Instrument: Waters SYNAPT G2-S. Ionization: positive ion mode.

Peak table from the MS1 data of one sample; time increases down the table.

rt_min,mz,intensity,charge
6.77,163.035,3.4e2,-
6.77,301.079,1.9e2,-
6.79,179.061,3.9e2,-
6.79,103.949,3.7e2,-
6.79,99.963,3.1e2,-
6.79,489.303,2.2e2,-
6.79,232.072,1.8e2,-
6.79,301.128,1.6e2,-
6.82,235.046,6.3e2,-
6.82,492.315,3.8e2,-
6.82,197.126,2.7e2,-
6.82,252.026,2.1e2,-
6.82,227.087,2.0e2,-
6.82,271.114,1.7e2,-
6.85,195.908,4.6e2,-
6.85,107.080,3.0e2,-
6.85,177.088,1.7e2,-
6.88,280.096,6.9e2,-
6.88,301.076,3.4e2,-
6.88,156.076,3.0e2,-
6.88,285.132,2.7e2,-
6.88,94.959,2.4e2,-
6.88,413.274,1.6e2,-
6.88,109.059,1.2e2,-
6.89,446.271,5.8e2,-
6.89,451.227,4.5e2,-
6.89,474.305,4.1e2,-
6.89,281.100,2.7e2,-
6.89,147.039,2.1e2,-
6.89,105.027,1.9e2,-
6.89,192.947,1.7e2,-
6.90,429.242,4.7e2,-
6.90,170.092,3.7e2,-
6.90,284.245,3.1e2,-
6.90,210.109,2.5e2,-
6.92,143.954,3.1e2,-
6.92,283.153,2.8e2,-
6.92,227.125,2.5e2,-
6.92,209.111,2.4e2,-
6.92,133.095,2.0e2,-
6.93,118.022,5.4e2,-
6.93,109.963,2.4e2,-
6.93,130.961,2.4e2,-
6.93,124.082,1.5e2,-
6.93,571.295,1.4e2,-
6.95,214.139,3.7e2,-
6.95,231.118,3.6e2,-
6.95,225.106,2.5e2,-
6.95,151.070,2.2e2,-
6.95,191.936,2.1e2,-
6.95,115.957,2.1e2,-
6.95,163.071,2.0e2,-
6.99,536.347,4.5e2,-
6.99,153.086,3.2e2,-
6.99,99.962,2.5e2,-
6.99,211.092,2.4e2,-
6.99,366.141,2.0e2,-
7.02,150.123,4.6e2,-
7.02,136.926,1.7e2,-
7.05,173.076,5.5e2,-
7.05,269.059,2.7e2,-
7.05,95.967,2.6e2,-
7.05,148.036,2.3e2,-
7.07,490.301,8.1e2,-
7.07,125.981,7.0e2,-
7.07,172.108,6.9e2,-
7.08,236.169,6.5e2,-
7.08,594.391,3.7e2,-
7.08,495.257,3.4e2,-
7.08,145.030,2.5e2,-
7.09,304.214,6.9e2,-
7.09,301.079,4.1e2,-
7.09,111.962,3.2e2,-
7.09,127.972,1.9e2,-
7.09,115.007,1.7e2,-
7.11,238.121,5.1e2,-
7.11,355.206,3.4e2,-
7.11,131.924,3.0e2,-
7.11,114.085,2.9e2,-
7.11,165.086,2.8e2,-
7.11,209.076,2.0e2,-
7.12,251.018,6.6e2,-
7.12,137.959,4.6e2,-
7.12,313.166,3.2e2,-
7.12,157.999,2.1e2,-
7.12,174.144,2.0e2,-
7.12,114.964,1.9e2,-
7.13,157.080,6.7e2,-
7.13,260.155,3.4e2,-
7.13,237.108,3.0e2,-
7.13,599.343,2.3e2,-
7.13,195.908,2.0e2,-
7.13,142.960,1.7e2,-
7.13,311.129,1.6e2,-
7.14,231.122,7.0e2,-
7.14,580.377,4.6e2,-
7.14,271.117,4.5e2,-
7.14,116.971,4.1e2,-
7.14,277.098,3.5e2,-
7.14,125.982,3.3e2,-
